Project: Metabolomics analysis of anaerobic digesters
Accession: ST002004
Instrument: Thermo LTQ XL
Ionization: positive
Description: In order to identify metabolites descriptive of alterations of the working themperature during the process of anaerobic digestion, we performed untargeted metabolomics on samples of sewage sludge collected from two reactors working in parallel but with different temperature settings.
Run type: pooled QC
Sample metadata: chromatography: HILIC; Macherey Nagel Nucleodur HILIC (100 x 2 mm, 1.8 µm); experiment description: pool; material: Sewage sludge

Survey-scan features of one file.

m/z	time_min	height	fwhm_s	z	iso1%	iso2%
195.122	15.50	9.1e3	5	-	-	-
197.960	15.52	9.0e3	4	-	-	-
524.305	15.53	9.8e3	7	-	-	-
200.031	15.55	1.7e4	15	-	-	-
150.094	15.55	1.3e4	7	-	-	-
180.994	15.55	1.1e4	8	-	-	-
227.001	15.55	7.5e3	9	-	-	-
158.987	15.56	1.5e4	9	-	-	-
241.528	15.56	1.3e4	12	-	-	-
158.981	15.56	1.1e4	27	-	-	-
182.991	15.56	9.0e3	9	-	-	-
217.104	15.57	1.0e4	6	-	-	-
221.022	15.57	9.2e3	9	-	-	-
158.984	15.59	1.8e4	21	-	-	-
259.060	15.59	8.2e3	10	-	-	-
287.116	15.60	6.1e4	18	-	-	-
435.250	15.60	3.2e4	39	-	-	-
256.951	15.60	2.3e4	9	-	-	-
197.955	15.60	2.0e4	17	-	-	-
207.159	15.60	1.5e4	10	-	-	-
572.941	15.60	9.3e3	27	-	-	-
164.106	15.62	5.2e4	5	-	-	-
124.086	15.62	1.5e4	30	-	-	-
102.033	15.62	1.1e4	6	-	-	-
88.075	15.65	1.1e5	110	-	-	-
198.950	15.65	2.0e4	6	-	-	-
96.921	15.65	1.4e4	59	-	-	-
199.180	15.65	9.6e3	25	-	-	-
200.031	15.66	1.3e4	32	-	-	-
100.112	15.66	1.0e4	10	-	-	-
98.965	15.66	8.0e3	28	-	-	-
80.993	15.68	1.4e4	21	-	-	-
104.107	15.68	1.2e4	11	-	-	-
200.033	15.68	9.5e3	4	-	-	-
302.305	15.68	9.1e3	23	-	-	-
159.015	15.68	8.6e3	11	-	-	-
256.946	15.68	8.3e3	9	-	-	-
164.119	15.69	1.4e4	21	-	-	-
282.013	15.69	1.1e4	11	-	-	-
288.117	15.69	7.5e3	12	-	-	-
146.099	15.71	7.5e3	12	-	-	-
164.102	15.72	1.8e4	5	-	-	-
131.162	15.72	1.3e4	17	-	-	-
164.106	15.74	4.8e4	12	-	-	-
301.984	15.74	1.2e4	18	-	-	-
139.992	15.74	1.2e4	20	-	-	-
262.041	15.75	9.4e3	6	-	-	-
277.104	15.75	7.9e3	7	-	-	-
98.975	15.77	2.1e4	4	-	-	-
164.140	15.77	1.3e4	23	-	-	-
181.981	15.77	8.5e3	8	-	-	-
256.951	15.78	1.5e4	13	-	-	-
298.994	15.78	1.4e4	40	-	-	-
496.956	15.78	8.1e3	4	-	-	-
268.102	15.78	8.0e3	4	-	-	-
130.159	15.80	1.8e5	51	-	-	-
325.072	15.80	2.0e4	20	-	-	-
286.119	15.80	2.0e4	6	-	-	-
151.096	15.80	1.6e4	28	-	-	-
166.113	15.80	1.1e4	37	-	-	-
199.982	15.80	8.8e3	15	-	-	-
74.096	15.81	1.5e5	58	-	-	-
98.975	15.81	2.6e4	7	-	-	-
200.018	15.81	2.4e4	11	-	-	-
320.978	15.81	1.0e4	8	-	-	-
158.985	15.83	2.4e4	7	-	-	-
139.988	15.83	8.8e3	6	-	-	-
109.076	15.83	8.7e3	13	-	-	-
90.525	15.84	1.5e4	10	-	-	-
191.022	15.84	1.2e4	20	-	-	-
117.113	15.84	1.2e4	11	-	-	-
222.026	15.84	1.0e4	8	-	-	-
87.091	15.86	2.7e4	6	-	-	-
208.991	15.86	1.7e4	8	-	-	-
273.167	15.86	9.4e3	17	-	-	-
286.106	15.86	8.9e3	5	-	-	-
146.094	15.87	1.9e4	6	-	-	-
256.946	15.87	1.3e4	19	-	-	-
172.907	15.87	8.9e3	12	-	-	-
164.106	15.89	6.4e4	4	-	-	-
463.302	15.89	3.7e4	16	-	-	-
200.019	15.89	3.5e4	27	-	-	-
455.347	15.89	1.8e4	25	-	-	-
79.988	15.89	1.6e4	7	-	-	-
79.990	15.89	1.1e4	11	-	-	-
180.987	15.89	9.8e3	5	-	-	-
261.130	15.89	9.8e3	30	-	-	-
239.106	15.89	9.7e3	51	-	-	-
237.944	15.89	9.4e3	14	-	-	-
200.028	15.90	2.7e4	6	-	-	-
112.895	15.90	2.1e4	36	-	-	-
307.488	15.90	1.3e4	4	-	-	-
546.400	15.90	8.9e3	7	-	-	-
59.054	15.90	8.1e3	34	-	-	-
118.086	15.93	4.0e4	60	-	-	-
104.992	15.93	2.8e4	4	-	-	-
200.042	15.93	1.4e4	28	-	-	-
165.116	15.93	9.8e3	10	-	-	-
98.975	15.95	2.6e4	10	-	-	-
83.060	15.95	1.1e4	13	-	-	-
326.068	15.95	1.1e4	6	-	-	-
261.047	15.95	1.1e4	20	-	-	-
184.990	15.95	9.9e3	15	-	-	-
138.938	15.96	2.2e4	15	-	-	-
204.141	15.96	1.5e4	13	-	-	-
256.953	15.96	1.3e4	19	-	-	-
183.976	15.96	7.9e3	12	-	-	-
200.064	15.96	7.7e3	12	-	-	-
105.042	15.98	2.3e4	20	-	-	-
182.991	15.98	9.5e3	19	-	-	-
218.942	15.98	8.5e3	4	-	-	-
98.000	15.98	8.3e3	6	-	-	-
212.086	15.98	7.5e3	8	-	-	-
117.113	15.99	1.7e4	43	-	-	-
82.026	15.99	9.6e3	24	-	-	-
567.328	15.99	9.2e3	11	-	-	-
213.935	15.99	7.5e3	8	-	-	-
61.047	16.00	1.1e4	20	-	-	-
200.014	16.00	8.5e3	6	-	-	-
199.180	16.02	8.5e3	8	-	-	-
356.472	16.03	1.0e4	15	-	-	-
232.928	16.05	1.1e4	12	-	-	-
286.119	16.05	9.7e3	8	-	-	-
268.103	16.06	1.2e4	32	-	-	-
223.010	16.06	1.1e4	27	-	-	-
155.154	16.06	1.1e4	36	-	-	-
157.999	16.06	1.0e4	12	-	-	-
163.132	16.06	1.0e4	18	-	-	-
355.945	16.06	7.9e3	15	-	-	-
307.487	16.06	7.8e3	6	-	-	-
200.019	16.08	3.6e4	9	-	-	-
77.071	16.08	2.2e4	14	-	-	-
256.939	16.08	1.8e4	20	-	-	-
325.072	16.08	1.7e4	21	-	-	-
65.019	16.08	1.4e4	26	-	-	-
326.066	16.08	1.4e4	29	-	-	-
330.897	16.08	9.2e3	5	-	-	-
164.106	16.09	5.8e4	8	-	-	-
146.093	16.09	1.8e4	24	-	-	-
241.528	16.09	1.2e4	28	-	-	-
193.143	16.09	1.2e4	14	-	-	-
309.097	16.09	1.0e4	18	-	-	-
114.892	16.09	9.8e3	18	-	-	-
572.942	16.09	8.6e3	7	-	-	-
282.013	16.09	7.7e3	9	-	-	-
164.107	16.11	7.1e4	12	-	-	-
200.027	16.11	3.2e4	23	-	-	-
164.100	16.11	1.1e4	12	-	-	-
166.115	16.11	9.3e3	7	-	-	-
546.398	16.11	8.8e3	9	-	-	-
480.280	16.12	1.0e4	35	-	-	-
567.326	16.12	8.5e3	4	-	-	-
158.002	16.12	8.5e3	8	-	-	-
217.104	16.12	7.5e3	13	-	-	-
131.162	16.14	1.2e4	21	-	-	-
136.940	16.15	1.4e5	27	-	-	-
200.018	16.15	2.9e4	11	-	-	-
83.060	16.15	9.9e3	11	-	-	-
306.263	16.15	9.3e3	11	-	-	-
286.106	16.15	8.5e3	29	-	-	-
146.094	16.17	1.5e4	4	-	-	-
164.118	16.17	1.4e4	17	-	-	-
207.159	16.17	1.3e4	29	-	-	-
302.305	16.17	9.0e3	6	-	-	-
158.012	16.18	2.2e5	59	-	-	-
101.071	16.18	5.3e4	95	-	-	-
98.975	16.18	3.3e4	12	-	-	-
384.081	16.18	2.3e4	34	-	-	-
183.975	16.18	1.4e4	55	-	-	-
114.091	16.18	1.1e4	9	-	-	-
277.477	16.18	1.1e4	9	-	-	-
261.130	16.18	9.9e3	10	-	-	-
87.091	16.20	1.2e5	42	-	-	-
267.171	16.20	1.2e4	36	-	-	-
200.019	16.21	3.1e4	9	-	-	-
240.015	16.21	1.4e4	16	-	-	-
139.990	16.21	1.2e4	42	-	-	-
200.031	16.21	1.0e4	9	-	-	-
330.336	16.23	7.9e3	7	-	-	-
391.224	16.24	1.0e4	8	-	-	-
167.110	16.24	8.7e3	12	-	-	-
193.143	16.26	1.1e4	16	-	-	-
197.955	16.26	1.0e4	17	-	-	-
199.941	16.26	9.0e3	37	-	-	-
153.089	16.27	1.4e4	6	-	-	-
358.367	16.27	1.2e4	37	-	-	-
194.505	16.32	7.7e3	22	-	-	-
218.033	16.33	3.2e5	77	-	-	-
114.091	16.35	1.9e4	30	-	-	-
165.050	16.35	1.1e4	27	-	-	-
163.132	16.35	1.0e4	13	-	-	-
330.896	16.35	9.9e3	12	-	-	-
259.060	16.35	8.4e3	6	-	-	-
158.996	16.36	2.6e5	12	-	-	-
198.185	16.36	3.0e4	135	-	-	-
455.348	16.36	1.2e4	14	-	-	-
83.060	16.36	7.8e3	4	-	-	-
200.042	16.38	9.6e3	4	-	-	-
225.002	16.39	1.9e4	17	-	-	-
180.994	16.39	1.8e4	92	-	-	-
